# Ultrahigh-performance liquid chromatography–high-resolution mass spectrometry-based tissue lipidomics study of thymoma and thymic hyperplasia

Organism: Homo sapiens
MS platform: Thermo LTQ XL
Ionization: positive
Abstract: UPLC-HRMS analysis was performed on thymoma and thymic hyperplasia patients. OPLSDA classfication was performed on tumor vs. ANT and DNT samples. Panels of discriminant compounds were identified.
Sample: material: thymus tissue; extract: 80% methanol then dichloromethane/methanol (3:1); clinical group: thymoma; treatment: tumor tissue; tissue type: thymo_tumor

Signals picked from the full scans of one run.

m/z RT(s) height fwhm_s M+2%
735.494 526 1.2e4 8 -
735.471 526 1.1e4 6 -
840.575 526 4.9e3 18 -
838.556 527 6.6e4 16 9
734.504 527 5.1e4 6 -
734.519 527 4.2e4 16 -
756.549 527 3.8e4 10 -
734.703 527 1.9e4 13 -
635.643 527 1.9e4 22 -
850.534 527 1.9e4 10 -
538.505 527 1.8e4 12 -
734.406 527 1.6e4 11 -
734.359 527 1.1e4 9 -
734.900 527 1.0e4 6 -
754.563 527 8.1e3 12 -
538.541 527 7.5e3 13 -
735.008 527 6.9e3 6 -
778.571 527 6.9e3 14 -
847.636 527 6.2e3 13 -
780.585 527 5.6e3 7 -
734.999 527 5.5e3 7 -
734.629 527 5.8e4 16 10
735.607 527 4.8e4 15 -
734.658 527 2.9e4 12 -
734.475 527 2.4e4 10 -
538.499 527 1.5e4 8 -
734.846 527 1.3e4 6 -
429.248 527 9.0e3 7 -
183.770 527 8.6e3 10 -
734.287 527 8.4e3 13 -
618.115 527 7.3e3 7 -
783.056 527 6.6e3 8 -
772.520 527 6.5e3 9 -
735.418 527 6.1e3 8 -
745.556 527 5.8e3 5 -
607.370 527 5.6e3 6 -
241.453 527 5.2e3 6 -
822.539 527 5.0e3 9 -
700.526 528 1.5e4 15 -
183.895 528 1.4e4 15 -
731.647 528 1.3e4 12 -
734.299 528 9.9e3 6 -
734.836 528 9.7e3 9 -
734.272 528 9.5e3 8 -
734.961 528 8.1e3 6 -
735.152 528 6.0e3 11 -
753.576 528 5.6e3 11 -
315.366 528 5.5e3 6 -
734.250 528 5.0e3 5 -
731.588 529 1.9e4 8 -
734.800 529 1.4e4 13 -
761.493 529 1.3e4 4 -
735.653 529 1.3e4 13 -
538.534 529 1.3e4 11 -
734.862 529 1.1e4 7 -
735.456 529 1.1e4 9 -
735.724 529 9.0e3 7 -
1135.843 529 7.8e3 9 -
728.823 529 5.7e3 6 -
762.680 529 5.5e3 5 -
1149.834 529 5.1e3 6 -
734.816 530 1.3e4 8 -
734.333 530 1.1e4 8 -
734.319 530 1.1e4 5 -
824.613 530 6.8e3 9 -
183.645 531 3.0e4 14 -
734.455 531 2.1e4 12 -
734.439 531 2.1e4 10 -
186.854 531 1.9e4 14 -
734.309 531 7.5e3 12 -
759.067 531 6.9e3 10 -
731.557 531 5.5e3 7 -
798.597 532 4.9e4 13 -
735.531 532 3.5e4 14 -
735.510 532 1.6e4 8 -
166.130 532 1.2e4 11 -
1138.860 532 6.9e3 6 -
736.476 532 6.9e3 11 -
761.186 532 5.3e3 7 -
734.613 533 6.1e4 17 -
734.640 533 4.8e4 17 -
196.780 533 3.1e4 8 -
762.553 533 2.2e4 9 -
760.398 533 1.8e4 9 -
965.808 533 1.1e4 9 -
198.673 533 8.7e3 15 -
1162.346 533 8.2e3 10 -
760.013 533 8.2e3 5 -
701.530 533 6.6e3 15 -
745.567 533 6.1e3 5 -
760.503 534 6.5e4 19 -
273.493 534 2.8e4 17 -
760.377 534 2.4e4 11 -
760.273 534 1.6e4 14 -
166.018 534 1.5e4 10 -
760.165 534 1.1e4 21 -
1163.349 534 1.1e4 7 -
186.982 534 8.7e3 13 -
182.904 534 5.2e3 12 -
760.787 535 2.9e4 17 -
198.668 535 2.2e4 13 -
794.665 535 1.8e4 9 -
760.136 535 1.5e4 9 -
763.028 535 1.4e4 20 -
761.035 535 1.3e4 9 -
771.572 535 1.3e4 21 -
761.162 535 1.1e4 17 -
877.553 535 1.0e4 21 -
186.976 535 9.7e3 14 -
800.604 535 6.6e3 12 -
760.488 536 5.2e4 18 -
760.402 536 3.0e4 15 -
760.821 536 2.7e4 15 -
761.344 536 1.9e4 10 -
760.905 536 1.6e4 12 -
760.941 536 1.4e4 14 -
760.305 536 1.4e4 16 -
761.823 536 1.3e4 10 -
190.650 536 7.7e3 21 -
761.944 536 7.5e3 8 -
760.673 536 6.0e4 18 -
168.909 536 2.1e4 7 -
731.576 536 1.9e4 14 -
761.741 536 1.8e4 16 -
762.637 536 1.7e4 19 -
429.242 536 1.7e4 13 -
760.330 536 1.6e4 13 -
761.023 536 1.4e4 13 -
760.230 536 1.4e4 12 -
759.584 536 1.4e4 18 -
761.137 536 1.3e4 9 -
761.293 536 1.3e4 11 -
761.125 536 1.2e4 17 -
761.271 536 1.2e4 14 -
761.153 536 1.1e4 12 -
760.127 536 6.3e3 5 -
782.564 537 7.7e4 24 -
768.549 537 6.1e4 17 -
196.775 537 3.9e4 8 -
760.365 537 3.3e4 12 -
190.399 537 2.7e4 20 -
760.251 537 1.9e4 9 -
760.872 537 1.7e4 14 -
760.979 537 1.6e4 10 -
758.583 537 1.4e4 11 -
760.261 537 1.3e4 14 -
796.067 537 9.2e3 8 -
754.532 537 7.9e3 20 -
198.678 537 7.8e3 7 -
524.433 537 7.2e3 16 -
763.609 538 3.4e4 10 -
190.274 538 2.4e4 14 -
760.295 538 1.7e4 8 -
794.655 538 1.6e4 16 -
760.921 538 1.4e4 16 -
761.354 538 1.2e4 12 -
761.171 538 9.4e3 12 -
763.334 538 6.3e3 6 -
117.138 538 5.9e3 5 -
190.148 539 5.5e4 21 -
760.896 539 2.2e4 14 -
169.021 539 2.1e4 11 -
761.404 539 1.9e4 15 -
760.831 539 1.9e4 9 -
760.881 539 1.7e4 16 -
760.317 539 1.7e4 13 -
761.095 539 1.1e4 12 -
760.187 539 1.1e4 8 -
772.073 539 1.1e4 13 -
315.361 539 8.5e3 12 -
762.936 539 7.9e3 4 -
760.469 540 5.8e4 10 -
760.699 540 5.7e4 13 -
810.551 540 5.6e4 5 -
810.657 540 4.8e4 4 -
760.459 540 4.2e4 15 -
810.721 540 3.0e4 14 -
810.473 540 2.7e4 13 -
761.712 540 2.4e4 9 -
198.666 540 2.3e4 12 -
760.289 540 1.8e4 17 -
760.959 540 1.8e4 15 -
760.212 540 1.6e4 12 -
761.056 540 1.3e4 17 -
798.538 540 1.1e4 19 -
760.112 540 1.0e4 9 -
760.688 541 7.6e4 12 -
761.501 541 4.2e4 19 -
761.487 541 2.8e4 12 -
811.714 541 1.8e4 14 -
760.200 541 1.3e4 12 -
761.105 541 1.1e4 15 -
174.466 541 1.1e4 11 -
760.149 541 1.1e4 12 -
761.033 541 9.3e3 8 -
766.352 541 8.8e3 10 -
1142.261 541 8.6e3 7 -
198.658 541 8.0e3 27 -
190.775 541 6.7e3 9 -
760.662 542 7.7e4 13 15
760.513 542 7.7e4 16 -
761.632 542 7.1e4 13 -
760.679 542 5.3e4 8 -
810.697 542 3.0e4 16 -
198.663 542 3.0e4 12 -
564.533 542 2.7e4 14 -
760.342 542 2.4e4 11 -
876.550 542 2.3e4 20 -
810.457 542 2.2e4 13 -
760.380 542 2.0e4 13 -
794.647 542 1.9e4 13 -
810.748 542 1.8e4 14 -
760.909 542 1.3e4 5 -
761.278 542 1.2e4 5 -
761.075 542 1.2e4 8 -
196.370 542 1.2e4 15 -
196.382 542 1.2e4 13 -
761.185 542 1.1e4 7 -
766.713 542 1.0e4 19 -
1175.362 542 5.5e3 8 -
760.638 543 7.0e4 10 -
810.529 543 6.6e4 14 -
810.659 543 4.2e4 13 -
811.675 543 3.1e4 14 -
760.757 543 3.0e4 21 -
820.616 543 2.4e4 14 -
810.446 543 2.1e4 11 -
202.903 543 1.8e4 17 -
761.813 543 1.3e4 11 -
796.584 543 1.1e4 7 -
813.287 543 1.1e4 6 -
776.541 543 9.5e3 13 -
809.600 543 7.9e3 13 -
744.590 543 7.8e3 6 -
203.154 543 6.8e3 16 -
810.516 544 4.0e4 10 -
783.567 544 3.1e4 17 -
196.251 544 2.3e4 13 -
761.001 544 1.5e4 17 -
810.263 544 9.7e3 11 -
770.554 544 6.6e3 10 -
760.474 544 3.3e4 6 -
283.741 544 3.3e4 17 -
848.553 544 1.4e4 18 -
174.578 544 1.3e4 11 -
810.322 544 1.3e4 7 -
202.777 544 8.7e3 13 -
822.091 544 7.3e3 6 -
126.054 544 6.0e3 6 -
760.663 545 4.4e4 5 -
196.780 545 4.0e4 6 -
202.652 545 3.7e4 16 -
198.661 545 2.9e4 4 -
832.578 545 2.8e4 17 -
760.318 545 1.4e4 5 -
810.928 545 1.1e4 12 -
196.860 545 9.7e3 12 -
770.602 546 6.6e4 15 -
760.406 546 2.6e4 11 -
795.570 546 2.3e4 15 -
965.800 546 1.2e4 8 -
784.585 546 1.1e4 16 -
810.287 546 1.1e4 8 -
810.305 546 1.0e4 10 -
565.536 546 9.3e3 11 -
759.624 546 8.4e3 15 -
760.708 547 2.9e4 9 -
810.438 547 1.6e4 13 -
810.757 547 1.5e4 17 -
810.397 547 1.2e4 16 -
810.346 547 1.2e4 14 -
787.543 547 1.2e4 18 -
198.670 547 1.1e4 7 -
811.757 547 1.1e4 10 -
706.572 547 1.1e4 15 -
810.373 547 1.0e4 8 -
198.675 547 9.2e3 8 -
836.574 547 7.9e3 4 -
814.608 548 4.5e4 17 -
810.507 548 4.0e4 13 -
810.708 548 3.4e4 14 -
810.489 548 2.5e4 14 -
635.541 548 1.6e4 13 -
786.681 548 1.2e4 8 -
635.643 548 7.9e3 23 -
315.368 548 7.9e3 4 -
813.289 548 6.9e3 10 -
811.269 548 6.4e3 7 -
783.635 549 4.7e4 15 17
758.625 549 4.0e4 14 -
794.568 549 4.0e4 17 -
761.635 549 1.7e4 9 -
926.566 549 1.4e4 14 -
811.491 549 1.2e4 15 -
786.640 550 5.2e4 12 -
760.648 550 5.1e4 5 -
811.651 550 4.4e4 11 -
811.551 550 2.8e4 5 -
761.542 550 2.8e4 5 -
810.846 550 7.7e3 12 -
812.671 550 7.4e3 5 -
836.580 550 6.6e3 5 -
199.618 550 5.5e3 14 -
796.619 551 7.1e4 14 16
634.538 551 4.0e4 14 -
196.777 551 3.0e4 9 -
761.508 551 1.2e4 4 -
786.475 551 8.3e3 5 -
193.359 551 5.7e3 13 -
786.377 551 5.4e3 7 -
744.588 552 4.9e3 10 -
786.632 553 7.2e4 17 -
932.618 553 2.8e4 12 22
772.609 553 9.1e3 21 -
786.400 553 7.3e3 8 -
786.386 553 6.1e3 6 -
750.542 553 4.7e4 13 -
786.669 553 2.6e4 14 -
733.593 553 7.0e3 8 -
640.550 554 7.7e3 16 -
550.626 554 5.9e3 16 -
663.451 554 5.5e3 8 -
608.522 554 5.5e3 10 -
196.777 555 1.9e4 10 -
873.653 556 5.3e3 14 -
782.605 557 3.9e4 10 11
862.628 557 3.0e4 23 -
681.481 557 8.6e3 48 -
141.113 557 6.4e3 13 -
143.154 557 5.0e3 19 -
118.086 558 7.8e4 26 -
809.650 558 4.0e4 15 -
708.509 558 2.7e4 15 13
906.602 558 1.9e4 11 -
746.568 558 1.1e4 13 -
104.106 558 8.9e3 8 -
430.406 558 7.3e3 11 -
151.096 558 6.7e3 28 -
734.596 558 5.5e3 8 -
811.628 559 1.3e4 5 -
110.059 559 9.9e3 15 -
872.647 559 7.3e3 10 -
770.569 559 6.5e3 14 -
662.569 560 7.9e3 10 -
283.018 560 5.2e3 11 -
538.528 561 5.4e4 11 8
113.107 561 5.0e4 15 -
429.403 561 2.9e4 12 -
436.340 561 1.7e4 17 -
863.631 561 1.7e4 25 -
324.216 561 7.5e3 11 -
820.580 561 6.4e3 11 -
583.586 562 6.4e4 10 5
302.305 563 6.2e3 14 -
776.558 564 7.0e3 15 -
834.596 564 6.4e3 15 -
726.542 565 1.7e4 13 -
582.591 566 3.6e4 13 -
786.258 567 6.9e3 7 -
223.148 567 6.2e3 12 -
122.125 567 6.1e3 56 -
786.441 568 1.8e4 15 -
786.361 568 1.2e4 7 -
787.465 568 1.2e4 17 -
812.643 568 1.1e4 8 -
812.658 568 8.8e3 10 -
786.212 568 5.2e3 14 -
786.537 569 4.3e4 11 17
787.514 569 1.3e4 14 -
198.666 569 1.0e4 15 -
942.559 569 9.2e3 9 -
787.842 569 7.0e3 13 -
793.046 569 5.2e3 15 -
786.517 570 4.6e4 16 11
786.487 570 3.7e4 8 12
537.533 570 3.6e4 13 -
786.706 570 3.0e4 11 29
786.501 570 2.4e4 14 -
786.413 570 1.8e4 16 -
789.626 570 1.7e4 13 -
196.778 570 1.4e4 11 -
786.306 570 1.1e4 14 -
874.570 570 9.4e3 21 -
794.648 570 8.5e3 29 -
786.197 570 8.0e3 7 -
787.804 570 8.0e3 14 -
786.905 570 7.6e3 11 -
583.596 570 7.2e3 15 -
786.998 570 7.0e3 10 -
1036.545 570 6.6e3 13 -
785.988 570 6.0e3 10 -
791.608 570 5.7e3 18 -
786.181 570 5.5e3 12 -
786.006 570 5.4e3 12 -
756.552 570 4.9e3 9 -
787.667 571 3.2e4 7 12
196.652 571 2.7e4 20 -
786.343 571 1.3e4 13 -
787.721 571 1.3e4 9 -
786.352 571 1.2e4 21 -
